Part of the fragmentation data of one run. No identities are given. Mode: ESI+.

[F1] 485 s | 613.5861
m/z (Th): 265.2528 266.2559 313.2738 314.2775 339.2892 340.2928 577.5176 578.5195 596.5302
Rel. Int.: 0.01 0.01 0.39 0.39 0.36 0.45 0.03 1.00 0.10

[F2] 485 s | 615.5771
m/z (Th): 313.2710 314.2766 315.2795 316.2821 340.2930 341.2956 342.2961 578.5169 580.5253 598.5354
Rel. Int.: 0.09 0.16 0.20 0.08 0.18 0.19 0.11 0.08 1.00 0.07

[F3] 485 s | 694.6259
m/z (Th): 100.1130 253.2506 321.2141 322.2106 327.2815 407.2676 579.5307 634.4765 677.5093 694.6301
Rel. Int.: 0.10 0.01 0.02 0.02 0.01 0.01 1.00 0.05 0.02 0.24

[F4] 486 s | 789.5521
m/z (Th): 116.9682 124.9996 184.0729 185.0760 186.0773 195.0359 771.6614 787.1411 789.5570
Rel. Int.: 0.02 0.02 1.00 0.12 0.04 0.45 0.02 0.02 0.10

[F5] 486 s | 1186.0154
m/z (Th): 591.4937 617.5061 1186.0156
Rel. Int.: 0.39 1.00 0.37

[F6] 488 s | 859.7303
m/z (Th): 184.0736 783.6687 801.6804 859.7310
Rel. Int.: 0.19 0.01 1.00 0.17

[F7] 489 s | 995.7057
m/z (Th): 184.0735 801.6815 995.7066
Rel. Int.: 0.13 1.00 0.23

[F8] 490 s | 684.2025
m/z (Th): 207.0315 221.0845 266.9955 281.0500 341.0169 355.0696 359.0259 400.9843 429.0876 684.1994
Rel. Int.: 0.02 0.05 0.02 0.03 0.18 0.12 0.01 0.02 0.27 1.00

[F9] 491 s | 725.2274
m/z (Th): 59.0627 427.0112 448.9857 542.4860 603.0255 621.0371 643.5198 665.0051 722.8776 725.2231
Rel. Int.: 0.14 0.04 0.01 0.01 0.06 0.12 0.07 0.03 0.01 1.00

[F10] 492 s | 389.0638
m/z (Th): 116.9681 134.9781 152.9879 195.0358 371.0514 389.0636
Rel. Int.: 0.28 0.04 0.02 1.00 0.21 0.07

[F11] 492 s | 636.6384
m/z (Th): 59.0621 177.1074 264.2668 337.2691 341.3090 578.5867 601.5124 618.6179 634.6082 636.6379
Rel. Int.: 0.14 0.01 0.08 0.03 0.02 0.03 0.10 0.20 0.01 1.00

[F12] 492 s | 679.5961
m/z (Th): 59.0627 262.2490 339.2901 603.5807 623.3877 661.6263 662.5394 677.3848 677.4630 679.5931
Rel. Int.: 0.31 0.01 0.01 0.01 0.01 0.01 0.01 0.01 0.01 1.00

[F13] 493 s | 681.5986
m/z (Th): 59.0629 341.3168 496.2575 551.3137 552.3355 608.3914 621.4854 664.4587 664.4938 681.5975
Rel. Int.: 0.22 0.08 0.08 0.15 0.19 0.22 0.10 0.78 0.11 1.00

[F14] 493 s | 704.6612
m/z (Th): 59.0629 184.0739 185.0759 262.2523 628.6010 644.5307 702.3943 704.6623
Rel. Int.: 0.10 0.07 0.01 0.01 0.04 0.01 0.01 1.00

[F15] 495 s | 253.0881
m/z (Th): 59.0632 88.9373 114.9530 116.9683 134.9791 152.9876 195.0362 253.0889
Rel. Int.: 0.44 0.03 0.03 0.66 0.06 0.02 1.00 0.12

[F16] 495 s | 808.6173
m/z (Th): 184.0721 322.3466 335.3255 389.3031 420.3199 512.3124 625.5111 667.5987 749.5070 808.6077
Rel. Int.: 0.04 0.01 0.01 0.23 0.12 0.02 0.02 0.08 0.03 1.00

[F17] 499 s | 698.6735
m/z (Th): 59.0653 282.2707 311.2975 341.3105 425.3143 680.6472 698.6697
Rel. Int.: 0.15 0.08 0.04 0.02 0.07 0.03 1.00

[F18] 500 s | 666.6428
m/z (Th): 59.0631 264.2662 282.2788 300.2899 337.2727 369.3401 630.6038 631.5619 648.6230 666.6377
Rel. Int.: 0.06 0.03 0.03 0.03 0.05 0.11 0.02 0.14 0.31 1.00

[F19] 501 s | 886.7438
m/z (Th): 184.0729 253.0872 827.5704 827.6761 828.6801 837.6747 886.7377
Rel. Int.: 0.09 0.01 0.01 0.02 1.00 0.01 0.15

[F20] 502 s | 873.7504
m/z (Th): 184.0735 797.6779 813.0679 815.6929 873.7479
Rel. Int.: 0.18 0.02 0.01 1.00 0.15

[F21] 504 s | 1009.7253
m/z (Th): 184.0732 815.6943 1009.7202
Rel. Int.: 0.12 1.00 0.22

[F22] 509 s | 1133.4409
m/z (Th): 264.2666 632.6265 805.1206 805.1522 805.6247 834.1545 834.6689 835.1699 835.6696 1133.4330
Rel. Int.: 0.02 0.02 0.02 0.01 0.02 0.02 0.48 1.00 0.14 0.43

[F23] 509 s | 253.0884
m/z (Th): 59.0637 88.9375 114.9539 116.9686 134.9784 152.9885 195.0370
Rel. Int.: 0.41 0.03 0.02 0.67 0.06 0.03 1.00

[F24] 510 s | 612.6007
m/z (Th): 264.2686 265.2465 313.2737 339.2867 577.5151 594.5805 594.6092 595.5148 595.5422 612.6033
Rel. Int.: 0.27 0.02 0.52 0.50 1.00 0.02 0.02 0.05 0.03 0.37

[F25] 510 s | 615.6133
m/z (Th): 313.2737 314.2776 341.3046 342.3085 578.6737 579.5322 580.5334 581.5472 582.1143 598.5458
Rel. Int.: 0.19 0.19 0.18 0.23 0.03 0.06 1.00 0.02 0.05 0.06

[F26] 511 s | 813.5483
m/z (Th): 184.0736 217.0177 264.2684 265.2726 615.6210 619.5234 632.6299 633.6343 795.6822 813.5485
Rel. Int.: 1.00 0.48 0.10 0.06 0.08 0.77 0.06 0.28 0.80 0.50

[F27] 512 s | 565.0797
m/z (Th): 116.9693 161.0308 195.0361 268.9482 295.0019 310.9988 329.0094 353.0452 371.0551 565.0839
Rel. Int.: 0.02 0.01 0.27 0.03 0.01 0.04 0.12 0.04 1.00 0.07

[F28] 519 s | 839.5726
m/z (Th): 184.0737 217.0178 645.5393 655.6150 656.6230 774.5400 779.6069 780.6135 837.6791 839.5682
Rel. Int.: 0.05 0.35 1.00 0.04 0.20 0.02 0.05 0.52 0.03 0.46

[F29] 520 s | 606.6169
m/z (Th): 95.0874 265.2527 266.2547 266.2838 284.2924 340.3559 550.6171 588.6027 606.6105
Rel. Int.: 0.01 0.01 0.01 0.30 0.05 0.12 0.01 0.30 1.00

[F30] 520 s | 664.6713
m/z (Th): 59.0630 278.2837 279.2877 280.2915 606.6153 628.6298 629.5281 646.6314 647.5281 664.6649
Rel. Int.: 0.14 0.03 0.05 0.03 0.03 0.03 0.02 0.20 0.03 1.00

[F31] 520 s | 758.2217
m/z (Th): 147.0652 184.0738 221.0855 281.0517 341.0165 355.0735 415.0308 429.0875 503.1051 758.2164
Rel. Int.: 0.02 0.14 0.04 0.15 0.07 0.05 0.04 0.07 0.12 1.00

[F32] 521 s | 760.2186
m/z (Th): 184.0727 281.0506 282.0527 283.0509 341.0202 415.0351 431.0854 504.1071 505.1061 760.2178
Rel. Int.: 0.21 0.08 0.04 0.04 0.03 0.03 0.05 0.03 0.08 1.00

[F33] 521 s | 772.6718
m/z (Th): 184.0714 341.3026 359.3133 397.3308 471.3626 607.5620 712.5224 737.6317 755.6257 755.6556
Rel. Int.: 0.35 0.76 0.12 1.00 0.21 0.32 0.13 0.65 0.23 0.11

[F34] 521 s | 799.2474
m/z (Th): 59.0625 184.0730 217.0166 393.0327 411.0457 587.0657 605.0703 781.0751 799.2420
Rel. Int.: 0.07 0.03 0.55 0.03 1.00 0.07 0.32 0.01 0.73

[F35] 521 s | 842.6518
m/z (Th): 116.9687 184.0730 185.0753 195.0352 237.0820 630.6025 630.6291 648.6157 782.6069 784.5781
Rel. Int.: 0.06 0.40 0.03 1.00 0.03 0.03 0.02 0.07 0.02 0.17

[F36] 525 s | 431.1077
m/z (Th): 116.9686 134.9780 152.9897 159.0145 195.0360 237.0835 413.0926 431.1062
Rel. Int.: 0.13 0.03 0.01 0.01 0.64 1.00 0.01 0.03

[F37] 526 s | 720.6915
m/z (Th): 59.0639 184.0732 369.3488 423.3485 579.5341 605.5361 605.5526 644.6102 662.6348 720.6943
Rel. Int.: 0.10 0.05 0.02 0.02 0.26 0.02 0.02 0.02 0.02 1.00

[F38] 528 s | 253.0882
m/z (Th): 59.0634 88.9371 114.9519 116.9686 134.9790 152.9891 195.0363 253.0898
Rel. Int.: 0.48 0.03 0.02 0.73 0.06 0.02 1.00 0.12

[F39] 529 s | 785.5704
m/z (Th): 184.0725 185.0772 341.3053 427.2472 681.5967 725.5317 726.4987 726.5285 767.6616 785.5798
Rel. Int.: 0.39 0.02 0.03 0.04 0.02 0.03 0.02 0.02 0.01 1.00

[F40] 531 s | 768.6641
m/z (Th): 184.0730 467.3725 495.4031 579.5333 627.5294 647.5515 648.5565 708.5538 708.5753 768.6658
Rel. Int.: 0.11 0.43 0.44 0.32 0.04 0.12 0.04 0.12 0.20 1.00

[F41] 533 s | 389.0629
m/z (Th): 116.9685 134.9787 152.9887 195.0364 329.0089 371.0543 389.0661
Rel. Int.: 0.28 0.04 0.02 1.00 0.02 0.20 0.06

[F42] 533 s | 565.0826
m/z (Th): 116.9668 195.0359 268.9514 294.9971 310.9942 329.0060 353.0418 371.0536 565.0831
Rel. Int.: 0.02 0.24 0.03 0.01 0.04 0.13 0.04 1.00 0.10

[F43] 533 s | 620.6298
m/z (Th): 266.2837 280.3023 284.2941 354.3751 523.4159 555.2515 602.6178 603.4175 618.6788 620.6323
Rel. Int.: 0.22 0.02 0.04 0.10 0.01 0.02 0.20 0.01 0.02 1.00

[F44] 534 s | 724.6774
m/z (Th): 100.1135 323.2227 324.2295 341.2340 380.2515 663.5154 664.5212 707.5046 722.1910 724.6768
Rel. Int.: 0.37 0.12 0.09 0.03 0.02 0.02 0.27 0.03 0.02 1.00

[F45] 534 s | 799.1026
m/z (Th): 184.0709 217.0183 393.0331 409.7371 411.0435 587.0505 587.0709 605.0759 738.4910 799.1088
Rel. Int.: 0.01 0.53 0.02 0.02 1.00 0.04 0.03 0.35 0.02 0.17

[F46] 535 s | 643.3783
m/z (Th): 267.2686 268.2719 341.3041 342.3078 606.6165 607.5627 608.5646 609.8268 610.1832 626.5768
Rel. Int.: 0.03 0.02 0.43 0.42 0.03 0.19 1.00 0.02 0.05 0.06

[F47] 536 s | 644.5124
m/z (Th): 268.2710 341.3047 342.3083 343.3113 607.5640 608.5665 609.5673 627.5794
Rel. Int.: 0.01 0.13 0.25 0.17 0.06 0.09 1.00 0.04

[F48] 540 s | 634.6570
m/z (Th): 264.2678 265.2708 266.2787 268.3003 282.2807 283.2821 284.2856 286.3134 368.3874 616.6313
Rel. Int.: 0.41 0.68 0.32 0.35 0.07 0.10 0.05 0.07 0.08 1.00

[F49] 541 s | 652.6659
m/z (Th): 253.2705 264.2682 265.2720 266.2751 282.2792 283.2826 284.2844 616.6260 632.6300 634.6378
Rel. Int.: 0.02 0.18 0.24 0.09 0.02 0.03 0.02 0.13 0.02 1.00

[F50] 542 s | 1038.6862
m/z (Th): 195.0360 371.0538 389.0652 413.2657 414.2738 648.5540 844.6776 985.7690 1021.8388 1038.6888
Rel. Int.: 0.57 0.63 1.00 0.07 0.07 0.08 0.19 0.07 0.09 0.11

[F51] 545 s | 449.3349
m/z (Th): 59.0637 116.9671 195.0368 196.0375 197.0410 253.0871 255.0975 272.9745 283.0174 373.0580
Rel. Int.: 1.00 0.05 0.24 0.07 0.07 0.07 0.10 0.05 0.04 0.05

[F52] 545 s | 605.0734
m/z (Th): 217.0182 217.1089 393.0382 411.0453 587.0444 605.0729
Rel. Int.: 1.00 0.02 0.01 0.94 0.01 0.12

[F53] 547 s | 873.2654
m/z (Th): 59.0632 184.0733 185.0777 195.0354 815.6887 815.7224 870.4395 873.2625
Rel. Int.: 0.06 0.09 0.01 0.01 0.01 0.01 0.01 1.00

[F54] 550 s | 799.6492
m/z (Th): 59.0630 184.0730 217.0171 340.2949 411.0442 412.0482 587.0822 605.0784 782.6589 799.6592
Rel. Int.: 0.04 0.12 0.15 0.02 0.19 0.05 0.02 0.05 0.02 1.00

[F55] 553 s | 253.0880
m/z (Th): 59.0634 88.9376 114.9531 116.9685 134.9791 152.9901 195.0366 253.0905
Rel. Int.: 0.45 0.03 0.03 0.75 0.06 0.03 1.00 0.10

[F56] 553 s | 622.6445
m/z (Th): 195.0352 254.2840 268.3003 286.3096 340.3608 354.3748 371.0475 550.6127 604.6360 622.6431
Rel. Int.: 0.04 0.02 0.15 0.03 0.02 0.05 0.08 0.02 0.18 1.00

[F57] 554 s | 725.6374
m/z (Th): 59.0631 100.1119 361.2787 542.4956 666.4871 680.6302 723.3016 725.6361
Rel. Int.: 0.17 0.02 0.01 0.01 0.01 0.01 0.01 1.00

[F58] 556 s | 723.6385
m/z (Th): 59.0628 323.2393 423.3499 550.4757 663.5110 664.6368 688.6348 705.6660 706.5248 723.6387
Rel. Int.: 0.13 0.01 0.02 0.02 0.04 0.02 0.03 0.02 0.02 1.00

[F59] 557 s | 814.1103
m/z (Th): 59.0640 67.0557 124.9993 184.0737 185.0664 518.4282 754.5543 759.5930 795.6510 814.1008
Rel. Int.: 0.04 0.01 0.04 1.00 0.03 0.03 0.07 0.03 0.04 0.21

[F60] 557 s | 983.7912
m/z (Th): 195.0352 417.3693 429.3724 430.3717 445.3651 488.3868 503.4202 789.6109 789.6848 983.7968
Rel. Int.: 0.07 0.04 1.00 0.06 0.44 0.03 0.06 0.18 0.04 0.96

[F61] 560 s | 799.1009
m/z (Th): 217.0173 393.0356 411.0445 587.0551 605.0670 799.0972
Rel. Int.: 0.55 0.03 1.00 0.03 0.34 0.18

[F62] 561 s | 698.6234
m/z (Th): 341.3048 369.3499 397.3333 425.3610 439.3799 453.3893 607.5606 663.6271 681.5995 698.6230
Rel. Int.: 1.00 0.02 0.03 0.06 0.03 0.02 0.04 0.04 0.15 0.68

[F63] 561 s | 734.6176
m/z (Th): 184.0733 437.3968 461.3599 551.5034 641.6260 641.6446 649.5563 675.5988 699.6318 734.6269
Rel. Int.: 0.10 0.02 0.23 1.00 0.03 0.06 0.03 0.04 0.06 0.90

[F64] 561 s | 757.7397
m/z (Th): 100.1134 184.0726 337.2449 338.2462 551.5098 675.5887 697.5873 699.5071 722.6257 757.7416
Rel. Int.: 0.32 0.06 0.07 0.07 0.03 0.42 0.27 0.03 0.03 1.00

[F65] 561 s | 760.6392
m/z (Th): 184.0733 185.0750 337.2398 461.3649 487.3752 575.5014 577.5163 675.5870 743.6173 758.1423
Rel. Int.: 0.39 0.02 0.01 0.10 0.17 0.03 1.00 0.07 0.04 0.02

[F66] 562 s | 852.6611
m/z (Th): 116.9681 184.0746 195.0361 217.0176 563.5101 579.5025 658.6443 792.5944 835.6374 852.6688
Rel. Int.: 0.04 0.03 0.89 0.03 0.02 0.01 0.12 0.01 0.04 1.00

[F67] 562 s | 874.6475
m/z (Th): 59.0630 184.0715 195.0359 217.0177 237.0778 575.5163 601.5163 680.6192 816.6931 874.6505
Rel. Int.: 0.02 0.03 0.05 0.48 0.02 0.03 0.03 1.00 0.02 0.93

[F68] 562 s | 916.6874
m/z (Th): 259.0666 599.5013 601.5202 603.5263 617.5002 618.5127 619.5225 821.4630 881.7466 916.6932
Rel. Int.: 0.23 0.36 0.28 0.19 0.19 0.14 0.12 0.12 1.00 0.51

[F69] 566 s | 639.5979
m/z (Th): 59.0631 195.0349 268.2929 269.2998 369.3396 445.2549 604.5327 604.5737 621.6694 622.3396
Rel. Int.: 1.00 0.24 0.26 0.20 0.19 0.19 0.36 0.30 0.85 0.41

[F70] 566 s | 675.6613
m/z (Th): 360.3520 640.6266 658.6383 675.6602
Rel. Int.: 0.17 1.00 0.02 0.08

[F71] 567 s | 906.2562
m/z (Th): 221.0845 281.0510 295.1014 341.0182 355.0697 415.0442 429.0891 503.1089 889.2289 906.2529
Rel. Int.: 0.03 0.03 0.01 0.04 0.11 0.01 0.14 0.02 0.01 1.00

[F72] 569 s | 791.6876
m/z (Th): 59.0630 184.0728 493.4363 494.4048 602.4998 606.5668 757.5551 761.5140 773.5456 791.6796
Rel. Int.: 0.09 0.05 0.02 0.02 0.02 0.04 0.06 0.02 0.05 1.00

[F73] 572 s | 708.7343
m/z (Th): 59.0625 313.2708 367.3367 369.3517 370.3552 411.3481 411.3670 673.6062 690.7231 708.7297
Rel. Int.: 0.12 0.07 0.07 0.14 0.07 0.07 0.04 0.21 0.04 1.00

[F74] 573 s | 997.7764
m/z (Th): 429.3720 430.3738 445.3651 446.3736 485.4199 488.4287 503.4167 937.5749 939.7256 997.7883
Rel. Int.: 0.42 0.09 0.81 0.19 0.06 0.07 0.08 0.05 0.05 1.00

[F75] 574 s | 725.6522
m/z (Th): 59.0634 340.3019 451.3735 452.3885 524.4894 552.5054 666.4772 666.5002 690.6442 725.6516
Rel. Int.: 0.09 0.02 0.03 0.08 0.02 0.06 0.08 0.04 0.12 1.00

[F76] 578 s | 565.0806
m/z (Th): 116.9680 195.0358 237.0850 268.9475 295.0027 310.9989 329.0063 353.0448 371.0540 565.0884
Rel. Int.: 0.03 0.22 0.01 0.03 0.01 0.05 0.11 0.02 1.00 0.09

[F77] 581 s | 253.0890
m/z (Th): 59.0633 88.9376 114.9528 116.9685 134.9790 152.9892 193.0075 195.0364 253.0887
Rel. Int.: 0.46 0.03 0.03 0.71 0.05 0.03 0.01 1.00 0.13

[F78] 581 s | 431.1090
m/z (Th): 116.9678 134.9799 152.9884 195.0356 237.0828 345.9880 431.1127
Rel. Int.: 0.15 0.03 0.02 0.72 1.00 0.01 0.11

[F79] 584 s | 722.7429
m/z (Th): 59.0624 313.2800 449.3992 607.5579 687.6302 704.7145 705.4989 705.5195 705.6486 722.7485
Rel. Int.: 0.52 0.21 0.17 1.00 0.89 0.37 0.72 0.16 0.16 0.69

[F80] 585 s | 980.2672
m/z (Th): 221.0857 281.0526 341.0193 355.0693 429.0903 503.1071 786.5921 921.6879 963.2692 980.2708
Rel. Int.: 0.04 0.08 0.05 0.09 0.10 0.12 0.04 0.03 0.03 1.00

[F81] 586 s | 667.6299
m/z (Th): 59.0624 237.0887 312.3023 325.3033 367.3393 368.3307 368.3443 369.3483 370.3577 667.6280
Rel. Int.: 0.29 0.03 0.02 0.05 0.13 0.02 0.13 0.09 0.10 1.00

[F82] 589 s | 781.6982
m/z (Th): 59.0632 184.0741 578.5037 580.5186 598.4824 722.4706 746.6409 781.6971
Rel. Int.: 0.15 0.01 0.01 0.01 0.01 0.02 0.01 1.00

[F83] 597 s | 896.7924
m/z (Th): 574.4869 575.4931 596.4695 597.4785 598.4857 599.4927 600.5020 601.5071 603.5181 879.7270
Rel. Int.: 0.20 0.21 0.15 0.34 0.51 0.76 0.50 0.62 0.14 1.00

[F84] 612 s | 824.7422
m/z (Th): 524.4717 525.4770 526.4785 549.4788 550.4786 551.4879 577.5087 578.5107 579.5133 824.7469
Rel. Int.: 0.06 0.08 0.07 0.08 0.13 0.11 0.06 0.10 0.09 1.00

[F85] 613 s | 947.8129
m/z (Th): 601.5165 602.5201 624.5040 625.5160 626.5197 628.5349 648.5000 650.5191 674.5203 930.7562
Rel. Int.: 0.52 0.87 0.20 0.48 1.00 0.20 0.28 0.15 0.19 0.62

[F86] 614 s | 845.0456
m/z (Th): 523.4695 545.4532 547.4722 549.4883 571.4694 573.4851 575.4915 577.5156 599.4976 827.7104
Rel. Int.: 0.84 0.35 0.47 0.30 0.66 0.25 0.24 1.00 0.37 0.41

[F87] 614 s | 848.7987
m/z (Th): 548.4740 549.4808 550.4899 551.4938 574.4898 575.4943 576.5051 577.5079 603.5237 831.7318
Rel. Int.: 0.27 0.47 0.63 0.71 0.78 1.00 0.48 0.59 0.29 0.30

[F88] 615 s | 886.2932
m/z (Th): 564.5037 580.8278 581.8318 582.8383 613.8877 614.8904 867.8301 868.8205 877.7244 886.2899
Rel. Int.: 0.04 0.06 0.66 0.05 0.38 0.03 0.11 0.02 0.04 1.00

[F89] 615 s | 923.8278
m/z (Th): 575.5018 576.5049 601.5168 602.5208 604.5359 624.5046 625.5173 626.5201 650.5198 906.7579
Rel. Int.: 0.26 0.42 0.57 1.00 0.44 0.46 0.25 0.54 0.38 0.85

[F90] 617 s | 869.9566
m/z (Th): 523.4646 524.4763 549.4894 551.4938 572.5776 575.4993 597.4996 603.5318 605.5618 811.6154
Rel. Int.: 0.50 0.44 0.70 0.80 1.00 0.45 0.54 0.53 0.41 0.96

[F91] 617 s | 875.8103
m/z (Th): 575.4950 576.5018 577.5081 578.5126 579.5228 580.5257 600.5046 601.5079 602.5113 858.7501
Rel. Int.: 0.41 0.74 1.00 0.90 0.32 0.24 0.41 0.81 0.75 0.74

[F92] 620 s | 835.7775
m/z (Th): 536.4742 537.4866 538.4896 550.4888 561.4856 562.4895 564.5049 575.5015 576.5051 578.5198
Rel. Int.: 0.36 0.38 0.65 0.26 0.48 1.00 0.34 0.31 0.72 0.49

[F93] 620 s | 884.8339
m/z (Th): 264.2692 563.4997 565.5165 586.5906 587.5001 599.4994 604.6012 611.5007 866.8251 867.7397
Rel. Int.: 0.13 0.78 0.18 0.15 0.18 0.23 0.27 0.25 1.00 0.27

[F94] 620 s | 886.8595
m/z (Th): 577.5170 587.5019 589.5171 591.5317 599.5023 601.5172 603.5312 613.5146 851.7444 869.7555
Rel. Int.: 0.15 0.69 1.00 0.10 0.43 0.63 0.04 0.06 0.04 0.34

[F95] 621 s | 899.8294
m/z (Th): 576.5053 578.5206 599.5017 600.5049 601.5173 602.5201 603.5341 604.5361 626.5213 882.7580
Rel. Int.: 0.36 0.34 0.61 0.97 0.65 1.00 0.31 0.58 0.51 1.00

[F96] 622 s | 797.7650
m/z (Th): 211.2066 239.2361 495.4390 496.4411 523.4702 524.4736 551.5019 552.5045 579.5333 580.5348
Rel. Int.: 0.01 0.02 0.02 0.04 0.56 1.00 0.25 0.59 0.01 0.03

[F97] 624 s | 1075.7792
m/z (Th): 116.9683 134.9793 195.0360 880.7394 881.7412 1075.7815
Rel. Int.: 0.05 0.01 1.00 0.02 0.10 0.98

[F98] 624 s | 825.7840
m/z (Th): 524.4739 525.4772 526.4764 550.4905 551.4929 552.4977 553.5086 578.5213 579.5230 580.5237
Rel. Int.: 0.28 0.43 0.30 0.47 1.00 0.90 0.25 0.21 0.43 0.47

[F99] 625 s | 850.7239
m/z (Th): 549.4868 550.4910 551.4964 552.5060 553.5087 575.5026 576.5055 577.5085 578.5213 579.5237
Rel. Int.: 0.16 0.41 0.54 0.50 0.49 0.34 0.93 1.00 0.27 0.31

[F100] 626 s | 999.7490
m/z (Th): 100.1126 116.9687 195.0359 651.5123 652.5325 879.7446 939.7283 939.7919 982.7111 999.7617
Rel. Int.: 0.14 0.05 1.00 0.03 0.04 0.07 0.05 0.03 0.04 0.82

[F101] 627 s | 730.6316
m/z (Th): 59.0631 60.0608 184.0739 369.3462
Rel. Int.: 1.00 0.06 0.26 0.21

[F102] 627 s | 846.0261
m/z (Th): 252.2668 546.5581 549.4772 549.4957 572.5737 573.4835 574.5871 575.5049 787.6062 828.8112
Rel. Int.: 0.18 1.00 0.22 0.18 0.20 0.56 0.19 0.44 0.19 0.36

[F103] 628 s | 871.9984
m/z (Th): 550.4808 551.5000 572.5784 573.4912 575.5021 576.5021 577.5244 598.4861 599.4988 855.7308
Rel. Int.: 0.19 0.88 0.19 0.37 0.99 0.22 0.28 0.28 1.00 0.37

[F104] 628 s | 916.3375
m/z (Th): 59.0633 609.8750 610.8719 611.8760 612.8825 613.8891 614.8937 913.3775 916.3333
Rel. Int.: 0.03 0.03 0.18 1.00 0.95 0.55 0.08 0.03 0.95

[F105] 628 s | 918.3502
m/z (Th): 611.9049 612.8831 613.8879 614.8964 615.5167 615.8957 915.3943 918.3453
Rel. Int.: 0.05 0.34 1.00 0.33 0.02 0.04 0.04 0.63

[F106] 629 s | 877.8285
m/z (Th): 575.5004 576.5040 577.5091 578.5145 579.5229 580.5264 602.5199 603.5229 604.5271 860.7641
Rel. Int.: 0.13 0.49 0.90 1.00 0.75 0.61 0.45 0.89 0.82 0.26

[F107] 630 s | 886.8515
m/z (Th): 565.5164 577.5157 587.4997 589.5203 599.5016 601.5171 613.5173 630.6164 868.8445 869.7601
Rel. Int.: 0.60 0.11 0.18 0.26 0.23 0.16 0.20 0.13 1.00 0.20

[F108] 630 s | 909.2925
m/z (Th): 604.8308 605.8385 606.8447 607.8530 608.8567 609.8637 610.8713 611.8792 612.8790 909.2894
Rel. Int.: 0.13 0.18 0.16 0.17 0.13 0.12 0.09 0.06 0.03 1.00

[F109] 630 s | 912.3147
m/z (Th): 591.5320 607.8527 608.8599 609.8638 610.8719 611.8768 612.8818 613.8898 894.8550 912.3112
Rel. Int.: 0.04 0.26 0.30 0.27 0.19 0.15 0.09 0.03 0.09 1.00

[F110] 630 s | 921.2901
m/z (Th): 611.8758 612.8855 613.8881 614.8925 615.8955 616.8990 617.9123
Rel. Int.: 0.03 0.05 0.18 0.63 1.00 0.87 0.04

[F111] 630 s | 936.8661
m/z (Th): 264.2663 591.5308 614.6198 615.8961 632.6284 637.5192 649.5217 854.7262 918.8577 936.8588
Rel. Int.: 0.13 0.20 0.20 0.03 0.11 0.04 0.03 0.04 1.00 0.54

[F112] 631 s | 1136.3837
m/z (Th): 195.0359 237.0820 238.0822 253.0826 253.0916
Rel. Int.: 0.31 1.00 0.03 0.03 0.19

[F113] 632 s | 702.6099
m/z (Th): 147.1163 161.1323 203.1780 215.1819 297.2591 299.2740 369.3515 381.3506 383.3676 702.6117
Rel. Int.: 0.07 0.06 0.06 0.05 0.06 0.05 0.73 1.00 0.88 0.71

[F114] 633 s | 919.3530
m/z (Th): 612.8814 613.8897 614.8928 615.8986 905.7568 919.3496
Rel. Int.: 0.05 0.51 0.83 0.06 0.01 1.00

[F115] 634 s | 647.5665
m/z (Th): 137.1330 233.2287 367.3355 369.3322 369.3557 371.2793 371.2983 373.3067 453.3502 453.3787
Rel. Int.: 0.29 0.19 0.99 0.16 1.00 0.16 0.16 0.11 0.12 0.17

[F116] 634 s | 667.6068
m/z (Th): 161.1321 162.1327 216.1783 259.2385 368.3339 369.3510 370.3546 371.3589 372.3611 667.6116
Rel. Int.: 0.05 0.04 0.03 0.04 0.07 0.28 0.91 1.00 0.46 0.55

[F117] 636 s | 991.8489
m/z (Th): 551.5040 575.5104 576.5079 577.5135 906.7474 931.7206 932.7165 932.7440 974.8151 991.8393
Rel. Int.: 0.04 0.04 0.11 0.06 0.03 0.72 0.06 0.05 0.04 1.00

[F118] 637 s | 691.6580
m/z (Th): 135.1173 147.1175 161.1330 175.1483 233.2269 243.2110 259.2419 369.3509 370.3546 674.5921
Rel. Int.: 0.03 0.04 0.04 0.02 0.02 0.03 0.02 0.83 1.00 0.03

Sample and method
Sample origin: Homo sapiens
Material: fasted plasma
Method: positive mode QTOF
Clinical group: healthy control
Data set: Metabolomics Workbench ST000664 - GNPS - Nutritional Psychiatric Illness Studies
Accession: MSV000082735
